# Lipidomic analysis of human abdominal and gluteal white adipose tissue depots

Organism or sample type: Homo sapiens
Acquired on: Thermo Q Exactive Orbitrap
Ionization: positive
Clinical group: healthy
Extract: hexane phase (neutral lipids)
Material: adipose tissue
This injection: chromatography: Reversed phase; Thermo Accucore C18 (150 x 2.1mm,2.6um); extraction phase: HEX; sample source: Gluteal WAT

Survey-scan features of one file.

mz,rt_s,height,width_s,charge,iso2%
947.7092,1027,4.8e5,13,1,-
874.6878,1027,2.1e5,27,-,-
942.7539,1030,1.4e6,34,1,-
843.7098,1030,1.1e6,11,1,39
937.7240,1030,8.8e5,19,1,-
908.7901,1030,5.9e5,27,1,27
251.0003,1030,1.4e5,35,-,-
840.7624,1033,9.6e5,16,1,-
850.7496,1033,4.5e5,19,1,-
852.7085,1033,4.3e5,26,1,-
857.7610,1033,4.0e5,27,-,-
860.6837,1033,2.4e5,34,-,-
878.7251,1033,1.8e5,16,-,-
547.4724,1035,8.4e5,24,-,-
764.6188,1035,8.0e5,24,-,-
828.5926,1035,4.0e5,26,-,-
941.7982,1035,3.1e5,83,-,-
251.2007,1035,2.5e5,812,-,-
882.7715,1035,2.3e5,13,-,-
900.8025,1035,2.2e5,799,-,-
905.6071,1035,2.2e5,26,-,-
551.5032,1035,1.7e5,13,-,-
255.2320,1035,1.5e5,29,-,-
911.7097,1038,1.4e6,24,1,-
858.7184,1038,5.3e5,83,-,-
795.7100,1038,3.7e5,26,-,-
269.2114,1038,3.6e5,1047,-,-
827.5895,1038,3.2e5,29,-,-
908.7367,1038,3.1e5,64,-,-
769.7026,1038,2.2e5,24,-,-
949.7817,1038,1.5e5,16,-,-
313.2371,1038,1.5e5,54,-,-
808.7023,1041,1.5e6,18,1,28
863.6336,1041,1.4e6,13,-,-
738.6060,1041,7.2e5,16,-,-
549.4884,1041,6.6e5,26,1,-
573.4884,1041,6.2e5,18,-,-
880.6273,1041,4.8e5,32,1,-
853.6075,1041,4.4e5,24,-,-
854.6081,1041,4.3e5,26,-,-
931.6202,1041,3.3e5,26,-,-
617.5622,1041,2.3e5,10,-,-
710.5948,1041,2.2e5,93,-,-
790.7529,1043,1.2e6,21,1,-
465.3940,1043,1.0e6,32,1,-
495.4415,1043,8.2e5,13,-,-
790.7906,1043,6.5e5,18,-,-
782.6851,1043,5.1e5,16,-,-
934.8061,1043,4.9e5,18,1,-
764.7704,1043,4.5e5,29,-,-
548.4758,1043,4.1e5,24,-,-
773.6643,1043,3.6e5,16,-,-
999.6085,1043,2.7e5,18,-,-
439.3143,1043,1.8e5,24,-,-
467.4098,1046,1.4e6,16,1,-
519.4412,1046,1.2e6,24,1,-
733.5750,1046,8.8e5,16,1,-
545.4573,1046,5.8e5,26,1,-
575.5040,1046,5.5e5,48,1,-
881.7456,1046,5.4e5,8,-,-
601.5201,1046,4.6e5,42,-,-
540.4477,1046,2.7e5,407,-,-
1025.6237,1046,2.2e5,26,-,-
277.1285,1046,1.8e5,402,-,-
764.6037,1049,1.2e6,26,1,-
889.6506,1049,1.2e6,21,1,-
817.7909,1049,9.1e5,32,-,-
491.4099,1049,8.8e5,24,1,-
439.3785,1049,7.4e5,24,-,-
930.8121,1049,7.2e5,16,1,-
749.5622,1049,4.9e5,11,-,-
523.4719,1049,4.2e5,21,-,-
855.6070,1049,3.1e5,26,-,-
935.7647,1049,2.2e5,11,1,-
604.5391,1049,2.0e5,10,-,-
406.2805,1049,1.7e5,21,-,-
418.2440,1051,1.2e6,386,1,-
916.7416,1051,9.1e5,11,1,-
816.6049,1051,5.3e5,26,-,-
906.6418,1051,4.3e5,29,1,-
937.7775,1051,3.7e5,18,-,-
957.6387,1051,2.9e5,26,-,-
948.7745,1051,2.7e5,34,-,-
599.5040,1051,2.5e5,18,-,-
932.8286,1054,1.1e6,18,1,-
842.6564,1054,1.0e6,24,1,-
799.6840,1054,5.2e5,18,-,-
859.6786,1054,3.9e5,61,-,-
314.1470,1054,1.9e5,431,-,-
584.4736,1054,1.8e5,286,-,-
879.8197,1054,1.7e5,21,-,-
833.7021,1054,1.6e5,24,-,-
829.7116,1056,1.5e6,50,-,-
915.6682,1056,9.4e5,16,1,-
909.7496,1056,7.4e5,18,-,-
863.6904,1056,6.2e5,11,-,-
816.8107,1056,5.7e5,29,-,-
774.6635,1056,4.9e5,18,1,-
825.7003,1056,4.8e5,16,-,-
879.6213,1056,3.0e5,29,-,-
578.5225,1056,2.8e5,71,-,-
865.6950,1056,2.5e5,11,-,-
905.7525,1056,2.5e5,18,-,-
685.2034,1056,2.5e5,34,-,-
674.4116,1056,1.3e5,18,-,-
816.7718,1059,1.3e6,32,1,-
842.7905,1059,1.1e6,26,1,-
517.4282,1059,6.2e5,39,-,-
840.7618,1059,4.4e5,26,-,-
932.6551,1059,3.2e5,16,-,-
365.1053,1059,2.3e5,40,-,-
396.3671,1059,2.3e5,203,-,-
271.2269,1059,1.9e5,40,-,-
941.6870,1062,8.7e5,40,1,-
273.1675,1062,4.0e5,455,-,-
1009.6688,1062,2.0e5,11,-,-
1128.3141,1064,9.2e5,11,1,88
931.6525,1064,2.3e5,32,-,-
913.7664,1067,1.0e6,24,-,-
942.8098,1067,6.8e5,96,1,-
939.6835,1067,6.1e5,21,1,-
842.6152,1067,5.4e5,24,1,-
646.3799,1067,3.3e5,195,-,-
983.6527,1067,2.4e5,18,-,-
453.3257,1067,2.1e5,399,-,-
750.6239,1067,1.8e5,37,-,-
861.6403,1070,4.4e5,11,-,-
447.2789,1070,4.0e5,220,-,-
774.7315,1070,2.5e5,18,-,-
551.5035,1070,2.0e5,34,-,-
273.2619,1070,1.7e5,37,-,-
340.3575,1070,1.6e5,37,-,-
942.7550,1072,1.1e6,13,1,-
967.6979,1072,7.8e5,29,1,-
902.8176,1072,6.8e5,836,-,-
878.7361,1072,2.9e5,40,-,-
277.1284,1072,2.3e5,19,-,-
959.6714,1072,2.3e5,27,-,-
532.4405,1072,2.2e5,18,-,-
328.0815,1072,1.7e5,53,-,-
944.8250,1075,1.1e6,34,1,-
773.6052,1075,6.9e5,16,1,-
603.5346,1075,6.6e5,50,1,-
894.6813,1075,6.3e5,24,-,-
851.6554,1075,5.8e5,24,1,34
332.3314,1075,2.9e5,463,-,-
803.7671,1075,2.5e5,19,-,-
354.2852,1075,2.5e5,450,-,-
957.6688,1075,2.2e5,19,-,-
253.2162,1075,2.1e5,50,-,-
647.4579,1075,2.0e5,37,-,-
556.8603,1075,1.9e5,19,-,-
824.7666,1075,1.8e5,16,-,-
372.3192,1075,1.6e5,21,-,-
593.5988,1075,1.6e5,21,-,-
825.6379,1078,1.2e6,19,1,29
894.6367,1078,3.9e5,24,-,-
600.4680,1078,2.5e5,27,-,-
941.7511,1078,2.5e5,19,-,-
877.6499,1078,2.3e5,13,-,-
884.7323,1080,1.3e6,16,1,-
946.8399,1080,8.9e5,32,1,-
799.6246,1080,7.3e5,27,1,29
965.7005,1080,5.2e5,19,1,-
928.7289,1080,3.6e5,21,-,-
973.8047,1080,2.5e5,13,-,-
943.6927,1080,2.5e5,34,-,-
281.2476,1080,2.3e5,42,-,-
379.9168,1080,1.8e5,27,-,-
776.7511,1083,5.6e5,16,1,-
885.6926,1083,4.4e5,27,1,-
877.7192,1083,3.4e5,16,-,-
384.2077,1083,1.9e5,24,-,-
299.2583,1083,1.8e5,16,-,-
267.1721,1083,1.5e5,24,-,-
902.7189,1086,9.3e5,26,-,-
994.7832,1086,6.2e5,13,1,-
877.6673,1086,6.2e5,13,1,-
953.7435,1086,3.7e5,16,-,-
958.6742,1086,3.3e5,29,-,-
301.1414,1086,1.9e5,13,-,-
975.7406,1086,1.9e5,16,-,-
969.7056,1086,1.8e5,19,-,-
907.7597,1088,1.4e6,42,-,-
927.7279,1088,9.9e5,34,-,-
859.7212,1088,8.7e5,11,-,-
939.7400,1088,6.9e5,19,1,-
913.7228,1088,6.7e5,13,1,-
908.8282,1088,3.7e5,11,-,-
910.7478,1091,1.2e6,16,1,-
802.7660,1091,5.6e5,27,-,-
343.2957,1091,2.9e5,831,-,-
255.2317,1091,1.7e5,13,-,-
887.7103,1093,6.6e5,13,-,-
951.7367,1093,4.7e5,32,-,-
881.6321,1096,9.4e5,10,-,-
932.7706,1096,8.3e5,13,1,-
819.4817,1096,5.8e5,10,-,-
883.6413,1096,5.7e5,10,-,-
893.6699,1096,5.4e5,13,-,-
938.7820,1096,5.0e5,16,-,-
803.6956,1096,4.4e5,8,-,-
314.2688,1096,2.2e5,26,-,-
1069.3539,1099,1.2e6,10,1,-
874.7864,1101,1.5e6,18,1,-
775.6834,1101,1.0e6,10,-,-
908.6523,1101,7.2e5,21,-,-
867.6699,1104,1.4e6,39,-,-
291.2529,1104,3.0e5,76,-,-
467.4097,1107,1.4e6,24,1,-
819.6226,1107,1.4e6,26,-,-
801.6960,1107,1.3e6,24,1,-
844.8704,1107,1.2e6,10,-,-
494.4292,1109,1.1e6,24,-,-
327.3816,1109,4.7e5,39,-,-
545.4572,1112,1.4e6,24,1,-
577.5181,1112,1.1e6,26,-,-
810.7177,1112,7.6e5,21,-,-
263.2367,1112,4.4e5,18,-,-
853.7317,1114,1.5e6,37,-,-
446.2754,1114,1.3e6,373,-,-
474.3070,1114,4.7e5,47,-,-
355.2841,1114,4.4e5,42,-,-
828.7162,1117,1.1e6,29,-,-
870.8938,1117,1.0e6,26,-,-
452.3224,1117,9.7e5,586,-,-
300.2899,1117,4.1e5,52,-,-
599.5028,1120,1.3e6,24,1,-
917.8038,1122,1.1e6,21,-,-
604.5799,1122,7.8e5,10,-,-
901.7800,1125,1.1e6,13,-,-
879.7424,1125,1.0e6,23,-,-
926.8119,1128,1.1e6,18,-,-
850.7839,1128,6.3e5,34,-,-
571.4715,1128,5.7e5,18,-,-
828.7186,1130,7.3e5,18,-,-
947.8405,1130,6.5e5,29,-,-
610.1860,1130,2.8e5,31,-,-
354.2850,1130,2.6e5,23,-,-
750.6969,1133,5.1e5,26,-,-
639.5738,1133,3.7e5,29,-,-
311.2216,1133,3.5e5,26,-,-
399.2508,1133,3.4e5,37,-,-
827.6569,1135,9.9e5,21,-,-
597.4877,1135,6.5e5,21,-,-
960.6847,1135,4.7e5,18,-,-
866.7220,1135,3.6e5,18,-,-
891.7840,1138,7.1e5,44,-,-
574.4906,1138,3.5e5,16,-,-
614.4865,1138,2.8e5,31,-,-
332.3313,1138,2.4e5,31,-,-
535.4726,1140,1.1e6,16,1,-
941.7021,1140,9.0e5,16,-,-
780.6340,1140,7.2e5,13,-,-
396.3667,1140,3.6e5,21,-,-
423.1988,1140,3.3e5,23,-,-
369.1253,1140,3.3e5,26,-,-
392.2880,1143,8.2e5,44,-,-
507.4418,1143,5.6e5,21,-,-
570.4589,1143,4.8e5,42,-,-
329.0052,1143,4.1e5,23,-,-
419.2469,1143,3.3e5,29,-,-
946.8379,1146,6.7e5,16,-,-
801.6411,1146,5.4e5,13,-,-
468.3905,1146,4.2e5,31,-,-
362.9266,1146,2.0e5,26,-,-
760.6491,1148,7.5e5,29,-,-
509.4575,1148,6.9e5,13,-,-
880.6875,1148,6.5e5,13,-,-
561.4876,1148,5.9e5,26,-,-
313.1437,1148,5.4e5,16,-,-
327.0081,1148,4.1e5,34,-,-
865.7627,1148,4.1e5,18,-,-
383.2042,1148,3.6e5,23,-,-
380.3373,1148,3.1e5,26,-,-
921.8309,1151,1.5e6,13,-,-
998.8141,1151,1.1e6,13,-,-
995.7275,1151,9.0e5,18,1,-
309.2273,1151,3.7e5,13,-,-
251.0468,1151,3.6e5,44,-,-
975.8193,1154,1.4e6,55,-,-
912.7994,1154,1.3e6,21,1,-
544.4579,1154,3.6e5,42,-,-
326.3784,1159,1.2e6,734,1,-
862.7743,1159,9.2e5,26,-,-
831.7336,1161,1.1e6,10,-,-
945.7162,1164,1.4e6,26,-,-
312.3626,1164,5.8e5,526,-,-
830.7305,1174,1.3e6,26,-,-
919.7176,1177,1.5e6,39,-,-
526.4314,1177,5.0e5,44,-,-
953.7565,1188,1.4e6,13,-,-
792.7099,1190,8.2e5,26,-,-
600.5078,1193,9.2e5,24,-,-
313.2737,1195,4.7e5,31,-,-
540.4480,1195,4.0e5,26,-,-
305.3034,1195,2.7e5,18,-,-
916.7957,1198,7.8e5,21,-,-
818.7266,1198,7.8e5,18,-,-
589.5198,1198,6.6e5,13,-,-
663.4536,1198,6.0e5,31,-,-
279.2320,1198,3.5e5,24,-,-
835.8252,1201,8.7e5,13,-,-
787.6792,1201,7.8e5,21,-,-
684.4902,1201,4.6e5,21,-,-
423.1997,1201,2.8e5,16,-,-
561.4885,1203,1.2e6,29,1,-
907.7022,1203,9.5e5,18,1,-
752.7140,1203,8.0e5,16,1,-
856.7785,1203,4.2e5,13,-,-
362.2255,1203,4.0e5,18,-,-
933.7145,1206,1.5e6,13,1,-
804.7438,1206,8.7e5,13,-,-
778.7295,1206,8.5e5,21,1,-
509.4568,1206,8.3e5,13,-,-
906.7929,1206,7.6e5,10,-,-
942.8133,1206,7.1e5,10,-,-
587.5047,1206,5.7e5,13,-,-
272.2587,1206,5.2e5,47,-,-
482.4056,1206,4.7e5,47,-,-
646.3816,1206,3.7e5,16,-,-
267.1956,1206,3.4e5,31,-,-
829.6659,1208,1.0e6,13,-,-
843.7432,1208,9.7e5,13,-,-
861.6628,1208,7.7e5,10,-,-
378.2490,1208,5.8e5,29,-,-
917.7557,1211,8.2e5,16,-,-
516.4268,1211,7.7e5,39,-,-
464.3593,1211,3.8e5,39,-,-
537.4876,1214,9.4e5,10,-,-
920.7184,1214,7.8e5,24,-,-
830.7577,1214,6.8e5,10,-,-
438.3795,1216,4.7e5,42,-,-
854.7634,1221,9.6e5,31,-,-
940.8258,1227,8.6e5,21,-,-
873.9518,1240,1.4e6,18,-,-
859.7672,1242,1.3e6,13,-,-
805.7258,1242,1.0e6,10,-,-
843.6873,1245,1.2e6,21,-,-
263.2372,1245,4.3e5,39,-,-
830.7595,1248,1.4e6,26,-,-
313.2740,1248,6.2e5,24,-,-
804.7457,1250,1.2e6,16,-,-
850.6932,1250,1.1e6,16,-,-
848.9037,1253,1.4e6,10,-,-
312.3627,1253,5.4e5,31,-,-
526.4322,1253,4.6e5,37,-,-
957.7870,1255,1.3e6,26,-,-
896.7664,1255,6.6e5,26,-,-
897.7196,1255,4.2e5,21,-,-
921.7224,1258,9.5e5,26,-,-
817.6698,1258,9.4e5,10,-,-
251.1855,1261,9.0e5,37,-,-
535.5092,1261,5.5e5,16,-,-
508.3850,1261,5.2e5,42,-,-
482.4059,1261,4.7e5,42,-,-
368.4256,1261,4.6e5,18,-,-
821.7440,1263,1.2e6,42,-,-
371.3160,1263,4.1e5,24,-,-
570.4581,1263,3.8e5,21,-,-
947.7312,1266,8.2e5,18,1,-
818.7604,1266,7.4e5,10,-,-
964.8326,1266,6.1e5,16,-,-
295.2271,1266,4.8e5,29,-,-
870.7914,1266,3.9e5,10,-,-
885.8099,1268,7.9e5,13,-,-
1004.8632,1268,7.7e5,16,-,-
612.5566,1268,5.5e5,29,-,-
952.7283,1268,5.4e5,13,-,-
792.7065,1268,4.9e5,18,-,-
378.2490,1268,4.3e5,18,-,-
313.1436,1268,3.9e5,10,-,-
488.3953,1268,3.7e5,21,-,-
516.4264,1271,8.4e5,34,-,-
452.3225,1271,7.0e5,37,-,-
794.7230,1271,6.9e5,24,-,-
956.8480,1271,6.2e5,21,-,-
272.2586,1271,5.6e5,18,-,-
596.4378,1271,5.4e5,45,-,-
395.3635,1274,1.1e6,29,-,-
844.7757,1274,8.9e5,16,-,-
591.5340,1274,7.5e5,24,1,-
438.3793,1274,4.4e5,26,-,-
267.1953,1274,3.0e5,16,-,-
944.8533,1281,9.6e5,10,-,-
883.7996,1284,9.5e5,21,-,-
875.9854,1295,1.2e6,16,-,-
877.0945,1297,1.4e6,16,-,-
948.8607,1297,6.9e5,10,-,-
603.4684,1297,4.6e5,29,-,-
851.9472,1308,8.4e5,16,-,-
468.3900,1308,3.3e5,13,-,-
923.7314,1310,1.1e6,34,-,-
851.5864,1313,1.0e6,16,-,-
728.5172,1316,3.6e5,29,-,-
949.7436,1318,1.1e6,26,1,-
924.7357,1318,8.9e5,26,-,-
508.3852,1318,4.9e5,124,-,-
646.3808,1318,4.6e5,646,-,-
362.2257,1318,4.4e5,53,-,-
